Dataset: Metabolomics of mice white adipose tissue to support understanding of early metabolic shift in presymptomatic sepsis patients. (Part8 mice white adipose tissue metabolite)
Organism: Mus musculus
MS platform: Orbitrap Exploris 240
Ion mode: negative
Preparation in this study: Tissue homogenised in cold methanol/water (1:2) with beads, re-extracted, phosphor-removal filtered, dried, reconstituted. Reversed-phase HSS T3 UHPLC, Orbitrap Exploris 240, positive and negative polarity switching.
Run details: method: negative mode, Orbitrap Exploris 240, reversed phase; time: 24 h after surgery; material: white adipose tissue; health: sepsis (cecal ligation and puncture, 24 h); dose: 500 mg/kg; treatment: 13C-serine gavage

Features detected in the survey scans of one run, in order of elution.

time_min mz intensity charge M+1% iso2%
12.08 102.933 7.9e4 - - -
12.11 289.895 5.1e4 - - -
12.19 606.039 7.3e4 - - -
12.21 224.909 5.1e4 - - -
12.22 102.934 8.3e4 - - -
12.24 462.878 6.5e4 - - -
12.25 489.826 6.1e4 - - -
12.26 223.901 1.1e5 - - -
12.26 102.933 6.8e4 - - -
12.28 200.859 1.4e5 - - -
12.28 312.837 6.4e4 - - -
12.28 132.923 5.0e4 - - -
12.29 480.811 5.3e4 - - -
12.30 212.921 6.3e4 - - -
12.31 738.767 5.6e4 - - -
12.33 87.925 5.0e4 - - -
12.36 498.784 3.2e5 - - -
12.36 219.951 1.7e5 - - -
12.36 338.874 1.4e5 - - -
12.36 496.790 1.1e5 - - -
12.36 175.962 7.4e4 - - -
12.36 342.825 5.9e4 - - -
12.36 147.935 5.7e4 - - -
12.36 390.872 5.7e4 - - -
12.36 519.778 5.5e4 - - -
12.36 350.858 5.3e4 - - -
12.36 561.865 4.9e4 - - -
12.37 525.809 3.5e5 1 24 82
12.37 656.715 2.0e5 1 27 -
12.37 223.901 1.5e5 - - -
12.37 511.830 1.4e5 - - -
12.37 219.951 1.3e5 - - -
12.37 465.787 9.5e4 - - -
12.37 102.933 9.1e4 - - -
12.37 597.790 8.3e4 - - -
12.37 523.814 5.6e4 - - -
12.37 346.864 5.2e4 - - -
12.37 611.717 5.0e4 - - -
12.37 451.808 4.9e4 - - -
12.42 464.164 1.1e5 - - -
